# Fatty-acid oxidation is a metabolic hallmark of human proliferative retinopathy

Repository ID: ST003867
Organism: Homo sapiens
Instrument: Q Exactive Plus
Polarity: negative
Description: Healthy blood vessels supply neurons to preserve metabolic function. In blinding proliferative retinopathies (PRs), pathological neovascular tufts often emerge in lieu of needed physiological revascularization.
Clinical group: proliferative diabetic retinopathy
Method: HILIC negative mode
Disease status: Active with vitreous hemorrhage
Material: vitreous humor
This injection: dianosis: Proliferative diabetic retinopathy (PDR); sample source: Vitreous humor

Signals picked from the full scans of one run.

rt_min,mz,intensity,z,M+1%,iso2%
10.93,236.992,2.3e5,-,-,-
10.94,95.980,5.2e5,-,-,-
10.95,172.951,5.1e5,-,-,-
10.99,89.024,1.2e6,-,-,-
10.99,212.065,1.8e5,-,-,-
11.04,173.962,1.3e5,-,-,-
11.05,76.970,1.6e6,-,-,-
11.06,76.970,1.7e6,-,-,-
11.12,172.950,4.0e5,-,-,-
11.12,76.970,1.6e6,-,-,-
11.16,89.024,1.1e6,-,-,-
11.17,76.970,1.6e6,-,-,-
11.17,365.556,1.3e5,-,-,-
11.19,89.024,1.1e6,-,-,-
11.19,172.952,5.7e5,-,-,-
11.19,76.970,1.6e6,-,-,-
11.19,212.086,1.8e5,-,-,-
11.20,117.019,1.4e5,-,-,-
11.20,116.929,3.7e5,-,-,-
11.23,105.019,2.4e5,-,-,-
11.24,258.921,1.4e5,-,-,-
11.25,89.024,1.2e6,-,-,-
11.25,286.912,2.9e5,-,-,-
11.25,173.962,1.6e5,-,-,-
11.25,288.909,1.3e5,-,-,-
11.25,76.970,1.6e6,-,-,-
11.25,172.950,4.7e5,-,-,-
11.25,337.898,1.3e5,-,-,-
11.26,76.970,1.6e6,-,-,-
11.29,214.082,1.2e5,-,-,-
11.31,76.970,1.6e6,-,-,-
11.31,89.024,1.1e6,-,-,-
11.34,89.024,1.2e6,-,-,-
11.35,172.951,4.5e5,-,-,-
11.35,212.065,1.8e5,-,-,-
11.35,232.912,1.4e5,-,-,-
11.38,76.970,1.6e6,-,-,-
11.39,173.962,2.1e5,-,-,-
11.40,212.066,1.6e5,-,-,-
11.40,76.970,1.5e6,-,-,-
11.41,89.024,1.1e6,-,-,-
11.41,172.951,4.3e5,-,-,-
11.41,173.961,1.6e5,-,-,-
11.44,89.024,1.1e6,-,-,-
11.44,294.889,9.2e5,-,-,-
11.44,172.952,4.2e5,-,-,-
11.44,243.368,1.3e5,-,-,-
11.44,293.945,3.9e5,-,-,-
11.44,249.038,1.3e5,-,-,-
11.45,76.970,1.6e6,-,-,-
11.47,212.065,1.6e5,-,-,-
11.48,76.970,1.5e6,-,-,-
11.49,136.991,3.7e5,-,-,-
11.50,235.921,1.9e5,-,-,-
11.51,76.970,1.6e6,-,-,-
11.51,172.952,4.4e5,-,-,-
11.55,89.024,1.2e6,-,-,-
11.55,212.065,1.6e5,-,-,-
11.55,172.950,4.3e5,-,-,-
11.56,243.368,1.3e5,-,-,-
11.56,212.067,1.7e5,-,-,-
11.59,89.024,1.1e6,-,-,-
11.60,232.935,1.3e5,-,-,-
11.64,232.935,1.3e5,-,-,-
11.65,115.004,1.5e5,-,-,-
11.66,76.970,1.3e6,-,-,-
11.67,89.024,1.1e6,-,-,-
11.68,335.902,1.5e5,-,-,-
11.69,76.970,1.5e6,-,-,-
11.70,173.961,1.8e5,-,-,-
11.70,331.998,1.3e5,-,-,-
11.70,294.896,1.3e5,-,-,-
11.70,132.996,1.2e5,-,-,-
11.71,208.935,4.4e5,-,-,-
11.72,76.970,1.5e6,-,-,-
11.72,294.943,2.8e5,-,-,-
11.72,372.866,6.1e5,-,-,-
11.73,354.855,1.2e5,-,-,-
11.74,89.024,1.2e6,-,-,-
11.74,95.980,4.7e5,-,-,-
11.74,172.951,4.3e5,-,-,-
11.74,210.932,2.2e5,-,-,-
11.75,490.802,2.7e5,-,-,-
11.75,234.922,1.7e6,-,-,-
11.75,293.891,1.3e6,-,-,-
11.75,234.929,3.2e5,-,-,-
11.76,76.970,1.6e6,-,-,-
11.76,390.965,2.4e5,-,-,-
11.76,311.902,1.2e6,-,-,-
11.76,373.865,1.4e5,-,-,-
11.80,172.952,4.6e5,-,-,-
11.80,212.067,1.8e5,-,-,-
11.82,136.991,3.8e5,-,-,-
11.83,187.046,6.2e5,-,-,-
11.83,420.092,4.9e5,-,-,-
11.83,396.866,1.4e5,-,-,-
11.83,175.962,1.3e5,-,-,-
11.83,76.970,1.7e6,-,-,-
11.83,209.041,8.9e5,2,30,-
11.84,187.548,1.7e5,-,-,-
11.84,165.051,4.7e5,2,22,-
11.85,89.024,1.1e6,-,-,-
11.87,172.952,3.6e5,-,-,-
11.87,212.065,1.6e5,-,-,-
11.87,212.067,1.4e5,-,-,-
11.91,89.024,1.1e6,-,-,-
11.92,76.970,1.4e6,-,-,-
11.92,550.768,2.1e5,-,-,-
11.93,430.836,9.9e5,-,-,-
11.93,448.846,2.7e5,-,-,-
11.95,89.024,9.8e5,-,-,-
12.00,89.024,1.0e6,-,-,-
12.00,172.951,4.4e5,-,-,-
12.01,76.970,1.6e6,-,-,-
12.04,76.970,1.5e6,-,-,-
12.05,228.370,1.4e5,-,-,-
12.05,76.970,1.4e6,-,-,-
12.05,508.813,3.8e5,1,35,-
12.07,89.024,1.0e6,-,-,-
12.07,352.858,6.5e5,-,-,-
12.08,115.004,1.3e5,-,-,-
12.08,76.970,1.6e6,-,-,-
12.09,212.064,1.5e5,-,-,-
12.12,76.970,1.7e6,-,-,-
12.12,119.017,1.9e5,-,-,-
12.15,172.951,4.0e5,-,-,-
12.15,212.065,1.6e5,-,-,-
12.16,89.024,1.0e6,-,-,-
12.18,336.899,4.8e5,-,-,-
12.18,412.825,2.7e5,-,-,-
12.18,172.952,3.6e5,-,-,-
12.19,76.970,1.5e6,-,-,-
12.21,76.970,1.5e6,-,-,-
12.21,161.046,1.4e5,-,-,-
12.21,243.368,1.3e5,-,-,-
12.22,76.970,1.5e6,-,-,-
12.22,89.024,1.0e6,-,-,-
12.23,157.124,2.9e5,-,-,-
12.23,213.707,1.4e5,-,-,-
12.23,89.024,1.0e6,-,-,-
12.23,173.961,1.2e5,-,-,-
12.25,76.970,1.5e6,-,-,-
12.25,89.024,9.9e5,-,-,-
12.25,95.980,4.7e5,-,-,-
12.26,173.961,1.6e5,-,-,-
12.26,89.024,1.1e6,-,-,-
12.29,76.970,1.4e6,-,-,-
12.30,89.024,9.4e5,-,-,-
12.30,172.951,3.9e5,-,-,-
12.30,115.004,1.4e5,-,-,-
12.31,165.051,5.0e5,-,-,-
12.31,432.832,2.4e5,-,-,-
12.32,76.970,1.5e6,-,-,-
12.32,313.898,1.4e5,-,-,-
12.33,187.547,1.7e5,-,-,-
12.34,89.024,1.2e6,-,-,-
12.34,209.041,9.7e5,2,25,-
12.34,212.065,1.6e5,-,-,-
12.35,371.869,8.9e5,-,-,-
12.35,187.046,6.4e5,-,-,-
12.36,295.888,1.4e5,-,-,-
12.37,172.951,3.9e5,-,-,-
12.39,172.952,4.0e5,-,-,-
12.47,89.024,1.0e6,-,-,-
12.47,431.835,3.0e5,-,-,-
12.49,76.970,1.5e6,-,-,-
12.49,172.950,3.6e5,-,-,-
12.50,89.024,1.1e6,-,-,-
12.50,172.952,3.5e5,-,-,-
12.52,212.067,1.6e5,-,-,-
12.54,161.045,1.6e5,-,-,-
12.56,120.022,2.6e5,-,-,-
12.56,212.065,1.5e5,-,-,-
12.57,76.970,1.5e6,-,-,-
12.57,172.951,4.3e5,-,-,-
12.59,212.067,1.3e5,-,-,-
12.63,172.950,4.1e5,-,-,-
12.64,120.523,7.4e5,-,-,-
12.64,142.518,4.1e5,-,-,-
12.65,76.970,1.4e6,-,-,-
12.66,89.024,1.1e6,-,-,-
12.67,76.970,1.3e6,-,-,-
12.69,76.970,1.4e6,-,-,-
12.69,121.025,1.5e5,-,-,-
12.71,89.025,9.0e5,-,-,-
12.71,120.017,1.2e5,-,-,-
12.72,142.518,1.4e6,-,-,-
12.72,197.056,2.3e5,-,-,-
12.73,121.025,1.5e5,-,-,-
12.74,285.040,1.4e5,-,-,-
12.74,196.053,1.7e6,-,-,-
12.74,164.513,1.5e6,2,15,-
12.75,76.970,1.4e6,-,-,-
12.77,142.518,1.1e6,-,-,-
12.79,172.950,2.9e5,-,-,-
12.82,76.970,1.5e6,-,-,-
12.82,89.024,1.1e6,-,-,-
12.82,314.929,1.3e5,-,-,-
12.85,165.051,1.5e5,2,29,-
12.86,172.952,3.3e5,-,-,-
